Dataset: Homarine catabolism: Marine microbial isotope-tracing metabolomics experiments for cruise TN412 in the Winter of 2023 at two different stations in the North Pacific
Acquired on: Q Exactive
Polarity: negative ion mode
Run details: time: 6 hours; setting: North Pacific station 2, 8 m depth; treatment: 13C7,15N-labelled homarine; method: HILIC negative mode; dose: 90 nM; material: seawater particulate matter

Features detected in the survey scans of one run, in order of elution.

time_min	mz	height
7.58	409.867	5.7e4
7.58	337.906	4.9e4
7.60	101.023	4.1e4
7.62	61.002	1.6e5
7.62	138.030	1.0e5
7.62	61.027	7.1e4
7.62	155.082	5.7e4
7.63	130.086	2.7e5
7.63	89.023	2.4e5
7.65	212.132	4.7e4
7.66	179.057	4.9e4
7.66	200.057	4.5e4
7.72	171.138	5.3e4
7.74	123.055	4.3e5
7.74	95.024	3.8e5
7.74	163.062	3.7e5
7.74	122.035	3.6e5
7.74	111.055	3.4e5
7.74	96.056	2.1e5
7.74	97.040	1.9e5
7.74	111.019	1.7e5
7.74	76.987	1.2e5
7.74	104.024	1.2e5
7.74	202.073	9.9e4
7.74	94.004	9.1e4
7.74	94.040	8.0e4
7.74	140.046	7.7e4
7.74	85.040	6.5e4
7.74	117.020	6.4e4
7.74	93.045	6.4e4
7.74	84.027	5.4e4
7.74	389.871	5.1e4
7.74	193.073	5.0e4
7.74	169.051	4.9e4
7.74	115.050	4.5e4
7.74	230.105	4.3e4
7.74	125.071	4.3e4
7.75	148.051	4.5e5
7.75	131.035	4.4e5
7.75	134.035	4.1e5
7.75	157.051	3.9e5
7.75	66.009	3.8e5
7.75	171.067	3.7e5
7.75	118.040	3.7e5
7.75	110.035	3.6e5
7.75	159.067	3.3e5
7.75	147.067	2.7e5
7.75	138.066	2.2e5
7.75	108.019	2.1e5
7.75	93.008	2.0e5
7.75	162.067	2.0e5
7.75	173.083	1.9e5
7.75	116.024	1.9e5
7.75	149.046	1.8e5
7.75	108.056	1.8e5
7.75	134.071	1.7e5
7.75	189.078	1.6e5
7.75	198.078	1.3e5
7.75	187.062	1.3e5
7.75	161.083	1.2e5
7.75	133.059	1.2e5
7.75	184.062	9.1e4
7.75	135.030	8.8e4
7.75	164.046	7.6e4
7.75	148.062	7.0e4
7.75	84.044	6.4e4
7.75	155.035	5.5e4
7.75	76.003	5.4e4
7.75	112.039	5.2e4
7.75	237.089	4.5e4
7.75	211.073	4.3e4
7.75	132.019	4.2e4
7.75	201.089	4.1e4
7.77	336.889	5.2e4
7.77	154.947	4.3e4
7.77	718.763	4.3e4
7.79	824.725	4.2e4
7.82	61.017	2.7e5
7.83	211.912	6.8e4
7.83	109.051	4.9e4
7.83	377.983	4.8e4
7.83	243.100	4.1e4
7.85	212.236	4.5e4
7.86	87.044	2.6e5
7.86	72.992	5.2e4
7.88	115.075	2.1e5
7.89	114.935	4.5e4
7.89	180.052	4.4e4
7.94	61.002	2.4e5
7.97	72.992	4.9e4
7.98	160.051	1.0e5
7.98	179.057	4.4e4
7.98	121.059	4.2e4
8.03	87.044	2.5e5
8.03	61.027	6.3e4
8.06	178.071	3.2e5
8.06	116.071	2.8e5
8.06	130.086	1.2e5
8.06	141.001	7.8e4
8.06	184.967	5.7e4
8.07	124.990	3.5e5
8.10	122.967	4.5e5
8.10	190.073	1.3e5
8.10	116.034	4.4e4
8.10	93.018	4.1e4
8.12	93.033	2.9e5
8.12	230.105	5.8e4
8.12	114.935	5.4e4
8.13	90.970	1.6e5
8.16	188.057	5.4e4
8.16	159.030	4.2e4
8.18	134.048	8.9e4
8.18	201.089	4.2e4
8.19	61.001	2.6e5
8.19	126.986	1.4e5
8.19	150.016	1.1e5
8.21	79.956	9.8e4
8.21	106.980	6.8e4
8.21	80.916	4.5e4
8.21	129.032	4.2e4
8.23	168.049	9.8e4
8.24	122.035	2.8e5
8.24	115.039	4.2e4
8.26	162.041	1.4e5
8.26	336.328	4.3e4
8.27	125.994	7.9e4
8.27	211.278	4.4e4
8.29	211.912	5.2e4
8.30	214.081	1.7e5
8.30	61.005	6.5e4
8.30	154.061	4.8e4
8.32	120.056	4.8e5
8.32	61.017	3.6e5
8.32	227.105	5.0e4
8.32	122.054	4.6e4
8.32	212.236	4.5e4
8.35	139.016	2.6e5
8.35	61.017	2.2e5
8.35	109.005	6.9e4
8.35	61.004	5.6e4
8.35	356.885	5.5e4
8.38	80.964	3.5e5
8.38	242.105	4.5e4
8.38	250.921	4.1e4
8.39	87.044	2.9e5
8.41	203.093	9.3e4
8.41	61.027	7.9e4
8.41	267.074	7.9e4
8.41	201.078	7.4e4
8.41	110.024	4.6e4
8.41	131.060	4.5e4
8.41	187.073	4.3e4
8.42	136.051	4.7e5
8.42	123.055	4.3e5
8.42	90.009	3.4e5
8.42	144.056	2.6e5
8.42	146.071	2.3e5
8.42	96.056	2.2e5
8.42	89.013	1.7e5
8.42	160.051	1.6e5
8.42	162.078	1.4e5
8.42	184.062	1.3e5
8.42	225.089	1.3e5
8.42	137.035	1.2e5
8.42	202.073	1.2e5
8.42	213.089	1.1e5
8.42	156.056	1.1e5
8.42	142.040	1.0e5
8.42	148.062	9.4e4
8.42	191.057	6.9e4
8.42	115.029	6.8e4
8.42	199.073	6.1e4
8.42	237.089	6.1e4
8.42	205.073	6.1e4
8.42	200.057	5.8e4
8.42	137.046	5.5e4
8.42	93.045	5.4e4
8.42	239.105	5.3e4
8.42	176.057	5.1e4
8.42	197.083	4.4e4
8.42	147.055	4.3e4
8.42	218.105	4.3e4
8.44	155.036	6.0e4
8.44	137.071	4.3e4
8.47	96.959	4.2e4
8.50	210.078	1.1e5
8.50	79.029	7.6e4
8.50	158.035	6.3e4
8.50	76.003	5.5e4
8.50	176.046	4.9e4
8.50	115.014	4.3e4
8.50	88.987	4.1e4
8.52	347.886	8.4e4
8.53	61.001	2.9e5
8.53	337.906	4.0e4
8.55	93.033	3.2e5
8.55	115.039	4.9e4
8.55	80.916	4.2e4
8.56	272.019	4.2e4
8.58	78.918	4.5e4
8.61	235.121	5.6e4
8.64	146.965	1.1e5
8.67	146.045	1.2e5
8.69	74.993	2.4e5
8.69	72.008	6.5e4
8.69	377.983	4.1e4
8.70	186.078	4.7e5
8.70	90.009	4.5e5
8.70	135.067	4.2e5
8.70	124.051	4.0e5
8.70	162.067	3.9e5
8.70	95.024	3.9e5
8.70	110.035	3.9e5
8.70	111.055	3.7e5
8.70	65.997	3.6e5
8.70	172.062	3.5e5
8.70	189.078	3.3e5
8.70	119.024	3.2e5
8.70	146.071	3.2e5
8.70	138.066	3.1e5
8.70	440.861	2.9e5
8.70	149.046	2.9e5
8.70	108.019	2.9e5
8.70	177.078	2.9e5
8.70	133.040	2.9e5
8.70	108.056	2.8e5
8.70	121.040	2.8e5
8.70	173.083	2.7e5
8.70	144.056	2.7e5
8.70	97.040	2.7e5
8.70	161.046	2.6e5
8.70	200.094	2.6e5
8.70	268.925	2.5e5
8.70	116.024	2.4e5
8.70	202.073	2.4e5
8.70	134.071	2.3e5
8.70	160.051	2.3e5
8.70	198.078	2.2e5
8.70	98.024	2.2e5
8.70	93.008	2.1e5
8.70	160.062	2.1e5
8.70	187.062	2.0e5
8.70	190.073	2.0e5
8.70	135.055	1.9e5
8.70	216.089	1.9e5
8.70	246.930	1.8e5
8.70	67.029	1.8e5
8.70	179.057	1.8e5
8.70	146.035	1.8e5
8.70	137.035	1.8e5
8.70	367.882	1.7e5
8.70	184.062	1.7e5
8.70	185.083	1.7e5
8.70	180.958	1.7e5
8.70	178.062	1.7e5
8.70	111.019	1.7e5
8.70	173.046	1.6e5
8.70	191.093	1.6e5
8.70	164.046	1.5e5
8.70	125.035	1.5e5
8.70	506.833	1.5e5
8.70	174.078	1.5e5
8.70	225.089	1.4e5
8.70	161.083	1.4e5
8.70	162.078	1.4e5
8.70	166.061	1.4e5
8.70	69.008	1.4e5
8.70	119.060	1.4e5
8.70	174.067	1.4e5
8.70	84.019	1.4e5
8.70	158.046	1.3e5
8.70	76.987	1.3e5
8.70	201.078	1.3e5
8.70	152.046	1.3e5
8.70	165.077	1.2e5
8.70	156.056	1.2e5
8.70	135.030	1.2e5
8.70	204.089	1.2e5
8.70	104.024	1.2e5
8.70	164.082	1.2e5
8.70	122.071	1.2e5
8.70	183.067	1.2e5
8.70	94.040	1.1e5
8.70	158.071	1.1e5
8.70	127.050	1.1e5
8.70	151.062	1.1e5
8.70	203.093	1.1e5
8.70	312.902	1.1e5
8.70	94.029	1.1e5
8.70	140.046	1.1e5
8.70	193.073	1.0e5
8.70	228.089	1.0e5
8.70	196.062	1.0e5
8.70	151.050	1.0e5
8.70	169.051	1.0e5
8.70	98.035	9.7e4
8.70	113.035	9.2e4
8.70	176.082	8.9e4
8.70	230.105	8.8e4
8.70	199.073	8.8e4
8.70	139.050	8.7e4
8.70	243.100	8.7e4
8.70	143.035	8.6e4
8.70	188.093	8.5e4
8.70	94.003	8.5e4
8.70	218.105	8.5e4
8.70	123.067	8.4e4
8.70	117.020	7.9e4
8.70	119.048	7.9e4
8.70	150.030	7.8e4
8.70	217.084	7.7e4
8.70	222.915	7.6e4
8.70	138.030	7.5e4
8.70	119.035	7.5e4
8.70	155.036	7.4e4
8.70	336.889	7.4e4
8.70	84.044	7.2e4
8.70	418.867	7.2e4
8.70	139.062	7.0e4
8.70	147.030	7.0e4
8.70	205.073	6.8e4
8.70	149.082	6.8e4
8.70	115.050	6.6e4
8.70	180.077	6.4e4
8.70	108.032	5.8e4
8.70	389.871	5.8e4
8.70	211.074	5.7e4
8.70	110.024	5.7e4
8.70	96.044	5.7e4
8.70	112.039	5.7e4
8.70	352.895	5.5e4
8.70	116.034	5.4e4
8.70	328.880	5.4e4
8.70	61.004	5.3e4
8.70	546.825	5.3e4
8.70	154.061	5.3e4
8.70	137.071	5.1e4
8.70	255.100	4.9e4
8.70	197.083	4.8e4
8.72	123.019	6.4e4
8.72	99.055	5.1e4
8.72	409.867	4.5e4
8.76	141.001	9.1e4
8.76	356.885	5.8e4
8.78	76.969	4.7e5
8.78	167.057	1.7e5
8.78	170.996	9.3e4
8.78	242.078	7.8e4
8.78	154.947	7.0e4
8.78	303.903	6.6e4
8.78	212.132	5.7e4
8.78	337.906	5.0e4
8.84	61.017	3.7e5
8.84	180.052	1.6e5
8.84	212.236	4.9e4
8.85	283.907	6.6e4
8.87	61.027	6.1e4
8.87	291.895	4.5e4
8.87	95.975	4.4e4
8.89	77.968	4.0e4
8.90	90.970	2.5e5
8.90	139.016	1.6e5
8.90	612.797	6.9e4
8.93	141.000	8.2e4
8.96	101.023	6.2e4
8.98	135.067	1.7e5
8.98	201.089	4.7e4
8.98	117.020	4.6e4
8.99	61.001	3.9e5
8.99	96.976	1.2e5
8.99	194.906	5.3e4
8.99	262.907	4.2e4
9.01	116.927	1.9e5
9.01	172.957	1.7e5
9.01	93.045	7.0e4
9.01	160.097	6.5e4
9.01	172.023	5.4e4
9.02	61.027	6.2e4
9.02	211.912	5.3e4
9.04	95.979	2.0e5
9.04	212.017	5.4e4
9.04	78.966	4.5e4
9.04	103.998	4.4e4
9.04	256.236	4.3e4
9.06	150.041	3.5e5
9.06	61.004	5.3e4
9.07	61.017	2.4e5
9.09	130.040	4.5e5
9.09	121.059	5.1e4
9.09	442.853	4.5e4
9.10	102.055	1.4e5
9.12	250.921	4.7e4
9.13	116.071	1.1e5
9.13	119.035	4.5e4
9.19	188.057	8.4e4
9.19	184.967	7.2e4
9.19	140.977	7.0e4
9.19	184.007	5.6e4
9.19	211.074	5.0e4
9.19	191.057	4.9e4
